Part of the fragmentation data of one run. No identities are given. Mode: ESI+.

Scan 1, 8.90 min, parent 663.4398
126.009,1818
321.247,1839
485.364,1818
605.424,9999
606.430,3533
622.032,3388
661.373,1592

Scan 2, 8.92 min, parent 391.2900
109.062,541
109.100,665
135.084,396
136.074,319
137.060,9999
137.099,606
138.063,1080
143.083,402
147.076,278
149.095,300
159.076,458
160.052,251
162.069,303
163.075,1664
164.082,659
165.089,4624
175.071,244
175.113,446
177.090,7651
178.094,1153
188.118,275
189.084,319
191.106,4087
192.109,544
203.116,244
205.122,748
233.162,291
341.105,328
373.271,526
374.285,316
389.269,254

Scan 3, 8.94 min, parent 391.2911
109.063,814
109.102,160
121.100,157
136.049,186
137.059,9999
137.096,168
138.063,584
143.085,112
149.096,247
150.099,126
151.075,230
159.080,125
161.096,235
162.069,126
163.074,1378
164.081,290
165.089,1828
174.099,105
175.111,172
177.090,6645
178.096,865
191.105,2505
192.107,148
205.122,377
372.263,180
373.278,229

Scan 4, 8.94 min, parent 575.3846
226.104,764
279.136,736
337.205,1170
343.115,736
345.155,859
435.246,821
477.277,774
517.372,9999
518.380,2378
531.332,954
572.033,1218

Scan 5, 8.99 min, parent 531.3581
97.103,307
104.104,436
123.013,303
135.110,395
149.083,373
160.126,325
165.091,1067
173.136,310
197.194,451
269.166,292
271.078,314
279.086,340
365.172,499
473.296,839
473.343,2062
474.352,351
529.344,743
531.352,9999

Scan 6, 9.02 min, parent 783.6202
321.243,103
321.276,370
483.344,185
484.351,3571
485.359,9999
486.363,2893
487.367,390

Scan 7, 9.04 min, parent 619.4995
321.240,9999
322.243,2047
323.246,212
477.990,114
540.006,325
558.017,101

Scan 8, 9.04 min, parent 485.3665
167.103,187
186.066,330
228.111,144
321.277,9999
322.279,2362
323.282,299
483.337,274

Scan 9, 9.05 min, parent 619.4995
321.240,9999
322.243,2187
323.246,217
540.006,215

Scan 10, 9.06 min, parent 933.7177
337.205,466
355.215,2367
356.219,445
373.226,1201
374.230,214
635.455,9999
636.458,3816
637.461,739
638.462,100

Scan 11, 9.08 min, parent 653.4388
173.012,274
185.011,351
187.025,261
189.004,684
191.000,269
191.021,268
203.020,958
205.016,320
215.058,2409
217.053,693
243.051,394
271.084,1715
273.080,642
275.078,277
284.092,785
285.095,445
289.095,1193
291.091,451
297.098,461
298.107,370
299.115,972
301.102,320
350.154,317
351.162,373
353.176,1207
355.177,614
357.171,327
370.191,497
371.187,9999
372.191,2220
373.188,4892
374.190,981
375.183,1637
391.198,976
393.196,376
651.427,397

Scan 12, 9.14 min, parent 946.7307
321.277,325
483.345,426
484.352,9999
485.358,9320
486.362,2257
487.368,221

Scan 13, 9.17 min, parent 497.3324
98.983,2717
111.112,296
121.100,265
135.110,218
155.010,9999
156.012,360
156.116,176
161.125,196
165.088,810
173.020,481
176.118,231
184.075,467
190.965,309
216.069,187
228.977,211
229.047,1070
337.216,176
415.312,198
415.981,180
495.260,236

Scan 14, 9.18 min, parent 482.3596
95.075,259
107.088,215
123.115,157
137.093,375
149.097,165
165.091,5678
166.094,414
167.101,207
167.985,147
186.065,232
187.070,601
205.080,147
205.123,151
216.118,207
221.043,241
227.106,322
229.037,184
242.156,172
257.067,285
260.178,180
300.089,149
321.213,268
321.276,9999
322.278,1492
337.204,151
339.227,260
479.295,165

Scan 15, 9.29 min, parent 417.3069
82.055,237
95.082,231
109.063,651
109.105,551
137.059,5942
137.093,785
138.064,537
139.064,274
149.101,268
149.133,368
158.971,228
161.139,360
163.075,345
164.084,482
165.090,9999
166.096,654
175.104,311
177.091,1501
178.095,277
189.159,357
190.103,243
191.104,737
195.135,220
201.016,226
203.106,271
205.122,628
216.177,288
229.195,334
237.951,226
273.224,237
317.203,397
339.232,226
345.135,277
385.254,240

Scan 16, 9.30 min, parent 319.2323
107.083,201
117.064,227
119.086,534
125.060,182
137.094,2062
165.090,9999
166.094,1120
206.122,274

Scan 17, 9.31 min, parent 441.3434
91.037,321
117.988,301
119.086,861
135.117,431
137.095,536
165.091,9999
166.101,681
171.030,356
179.110,384
204.114,356
205.123,1049
237.108,329
257.026,352
269.221,309
276.202,415
277.069,325
317.199,1334
318.202,689
319.215,301
355.223,305
399.803,313
424.337,368
426.353,399
439.289,1053

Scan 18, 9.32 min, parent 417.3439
107.081,223
109.064,488
109.102,319
110.069,277
111.120,217
119.084,267
120.090,191
123.116,249
127.996,157
137.059,9999
137.093,293
138.062,878
145.103,247
147.082,161
151.075,283
151.981,195
163.075,193
165.092,691
177.090,1299
178.091,209
189.090,209
191.105,1322
192.111,181
205.123,448
227.186,257
287.253,169
317.198,243

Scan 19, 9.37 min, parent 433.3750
95.086,248
97.092,115
107.083,149
119.084,123
123.045,122
123.080,420
135.114,161
137.059,1146
151.074,9999
152.080,1104
153.082,204
157.103,115
163.074,161
175.107,175
177.091,645
184.165,115
191.105,865
192.109,196
193.109,120
201.167,143
205.123,907
207.096,123
211.025,113
221.120,175
233.043,138
337.183,149
337.212,116
395.188,146
431.353,132

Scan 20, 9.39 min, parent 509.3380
122.072,124
135.115,160
136.085,277
137.094,377
149.094,127
151.074,489
159.119,154
163.112,246
165.090,7392
166.070,158
166.096,643
173.095,229
173.132,118
176.112,135
177.092,342
179.106,409
184.064,172
186.103,139
187.111,481
190.100,143
191.108,425
192.113,148
201.127,209
204.115,229
205.122,5268
206.124,657
211.087,130
231.031,203
245.048,9999
246.050,950
247.042,261
260.062,138
271.063,155
285.079,2956
286.085,455
507.336,119

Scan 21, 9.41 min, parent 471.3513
136.070,691
151.073,2058
165.085,1009
166.097,675
173.058,1562
175.111,675
176.114,642
191.105,1188
213.091,3336
225.044,1074
233.146,651
235.158,675
243.053,887
321.278,9999
322.280,1220
371.082,765
389.089,781
469.324,1050

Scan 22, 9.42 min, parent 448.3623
95.085,101
109.100,114
135.080,124
137.057,127
149.094,138
150.068,126
151.075,1094
152.081,1033
153.087,173
159.079,117
163.113,222
164.083,2411
165.090,374
173.098,117
175.074,161
176.081,162
177.090,119
189.090,1058
190.098,309
191.106,9999
192.111,1335
203.106,481
205.123,109
217.120,284
412.324,170
429.336,165
430.346,526
431.347,150

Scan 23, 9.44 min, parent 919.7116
321.277,184
469.326,185
470.336,2015
471.344,9999
472.347,2900
473.352,430
917.679,202

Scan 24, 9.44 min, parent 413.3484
81.066,337
95.085,391
107.088,282
109.094,284
123.077,444
131.082,313
135.081,1074
137.061,457
149.055,271
149.094,414
151.074,9999
152.076,956
161.097,359
162.067,356
163.079,335
163.110,518
165.091,868
173.094,518
175.078,366
176.079,486
177.091,7924
178.087,420
189.090,1756
189.130,922
190.095,380
191.107,7743
192.109,1556
193.114,284
202.095,1028
203.101,1472
204.115,848
205.121,3635
206.127,624
217.120,2208
218.122,539
413.347,324

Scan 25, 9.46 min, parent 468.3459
95.083,377
109.101,466
111.079,595
151.074,9999
152.079,908
160.088,384
161.137,366
165.092,782
177.091,835
177.164,739
189.087,653
191.106,2126
191.179,696
192.109,506
203.102,466
205.118,595
207.028,513
213.087,481
217.119,875
221.114,721
225.040,886
231.134,799
234.149,373
241.039,466
243.054,1277
247.117,395
293.293,624
319.195,527
321.274,3044
375.123,352
389.092,832
401.234,387
413.339,961
431.337,713
432.358,456
451.290,509

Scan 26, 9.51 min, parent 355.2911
95.085,9999
97.096,3230
100.075,2671
105.071,3540
119.085,3508
121.101,3447
133.100,4814
147.117,2702
160.102,3632
161.129,2546
229.167,2453
256.221,2578
319.205,2514
353.349,5712

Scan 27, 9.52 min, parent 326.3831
97.104,427
184.205,741
185.206,523
186.221,9999
187.213,785
220.880,436

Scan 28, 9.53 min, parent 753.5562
95.085,257
151.074,218
157.138,218
165.091,601
166.098,340
173.995,210
175.152,226
177.033,329
218.201,200
293.187,251
328.157,381
425.334,544
592.439,9999
593.438,3862
594.440,482
608.435,371
609.430,238
610.444,2030
611.450,900
626.434,259
626.473,298
717.516,402
718.530,296
751.500,205
751.527,277

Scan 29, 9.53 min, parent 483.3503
97.027,440
107.087,440
109.100,405
180.074,529
209.148,430
210.131,430
241.077,410
268.155,400
319.258,4548
320.262,1413
321.265,445
448.356,385
480.352,420
481.347,716
483.346,9999

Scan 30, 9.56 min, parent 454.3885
81.068,443
91.053,361
97.089,357
105.069,701
109.102,477
119.082,434
128.064,340
133.102,542
135.116,610
137.058,907
139.116,340
145.102,408
147.116,928
149.134,430
151.075,1500
161.133,370
163.149,387
173.107,9999
174.112,894
175.152,632
179.094,370
187.151,1049
189.161,1230
190.136,808
191.179,1225
199.150,503
201.162,2514
202.164,370
203.179,1659
213.165,580
215.177,662
217.158,365
229.185,499
243.214,426
355.219,335
454.385,520

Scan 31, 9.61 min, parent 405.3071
95.084,138
122.067,105
123.080,640
135.076,141
150.064,215
151.074,9999
152.079,1106
174.092,324
175.113,106
176.081,126
177.090,299
187.114,106
188.107,256
191.105,1878
192.109,137
201.123,101
205.121,573
228.139,300
345.164,161
373.191,302
374.189,179
386.279,147
387.207,101
387.291,164

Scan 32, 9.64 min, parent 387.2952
93.070,273
105.068,324
111.043,281
123.082,455
137.056,313
147.119,284
149.097,498
151.076,3203
152.076,749
159.063,230
160.087,225
161.093,426
162.070,353
163.115,458
167.141,222
173.097,624
174.102,310
175.110,1644
176.059,329
176.081,509
176.114,268
177.091,2163
177.170,244
187.108,305
189.128,940
190.100,501
191.106,9999
192.109,792
197.049,265
203.019,217
203.140,214
205.122,2019
206.125,281
269.194,225
311.197,276
329.202,412

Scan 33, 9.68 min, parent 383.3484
130.995,1515
146.061,1405
160.100,5748
173.082,1441
173.106,9999
174.119,1569
187.125,3066
209.077,1606
219.117,1842
229.051,1661
229.167,2573
290.741,1606
299.247,1970
322.315,2866
333.894,1588
340.223,1441
352.938,1515

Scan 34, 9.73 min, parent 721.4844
214.027,346
341.115,368
365.144,395
366.173,461
411.200,501
519.826,364
663.476,896
719.488,399
721.475,9999

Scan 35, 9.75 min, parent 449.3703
95.086,343
107.081,193
109.099,215
123.079,373
135.082,773
147.084,222
149.098,226
151.074,9999
152.079,1498
159.078,285
161.091,322
163.077,225
163.111,514
164.082,695
165.092,1055
166.092,318
173.098,235
175.109,309
177.091,4284
178.093,674
185.094,218
187.114,266
189.090,1114
189.126,233
190.094,383
191.107,6030
192.110,729
203.108,820
204.112,227
205.121,3610
206.124,474
217.125,724
219.136,682
229.127,191
231.134,395
431.347,358

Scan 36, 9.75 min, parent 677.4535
159.076,2650
184.074,4564
188.105,3186
342.187,2650
522.213,2683
524.216,4629
603.654,2818
619.414,3020
619.447,9999
674.444,3489
675.483,2718

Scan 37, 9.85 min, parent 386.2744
105.034,246
131.052,295
135.043,9999
136.047,1338
137.058,264
145.065,625
147.081,248
149.060,532
150.062,219
159.039,289
159.078,363
161.057,591
163.061,174
168.144,194
171.078,363
173.060,268
174.990,219
175.074,289
181.079,198
185.010,221
189.015,259
189.093,289
199.073,176
203.105,237
225.046,192
264.232,399
267.168,307
300.213,180
303.185,1466
304.190,708
313.182,1055
383.348,320
384.348,1091

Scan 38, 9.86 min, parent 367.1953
116.970,2961
118.965,1247
118.977,1235
130.999,2088
143.000,2171
145.012,2379
148.961,2057
149.012,1020
153.022,1279
156.979,845
157.013,1367
158.995,1348
161.013,1288
169.032,1156
170.995,1658
172.993,1391
173.011,1913
174.988,9999
175.992,1124
176.987,2702
177.005,3396
179.001,1008
181.049,1000
183.044,861
185.009,2319
187.027,1044
189.007,7636
191.001,3215
199.026,1650
203.021,1311
213.043,1148
217.037,1343
279.101,972
297.112,972
303.184,1020
319.159,1227

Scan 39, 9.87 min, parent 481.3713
111.116,471
123.046,367
148.067,414
165.091,936
166.096,560
179.108,410
189.044,560
225.089,2433
226.088,400
227.100,466
260.166,405
315.242,438
319.257,1999
320.265,447
321.272,955
367.294,837
397.305,720
398.310,720
451.350,1501
452.356,527
479.225,541
479.306,1609
479.350,1887
481.366,9999

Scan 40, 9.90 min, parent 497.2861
95.089,434
119.085,550
184.072,566
189.005,522
203.886,440
205.036,423
229.215,1044
267.169,1809
285.114,704
285.171,2666
303.131,687
303.186,9999
304.185,2644
321.193,1061
322.212,434
335.249,814
415.312,484
441.219,978
495.309,857
495.343,1423
497.281,3650

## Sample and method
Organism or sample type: Homo sapiens and Solanum lycopersicum mixture
MS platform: maXis
Preparation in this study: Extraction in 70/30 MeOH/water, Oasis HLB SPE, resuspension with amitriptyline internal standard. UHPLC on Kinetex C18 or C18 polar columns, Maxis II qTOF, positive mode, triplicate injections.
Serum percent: 25
Material: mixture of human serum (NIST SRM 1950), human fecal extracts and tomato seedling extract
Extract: 70/30 methanol/water, SPE Oasis HLB
Dataset: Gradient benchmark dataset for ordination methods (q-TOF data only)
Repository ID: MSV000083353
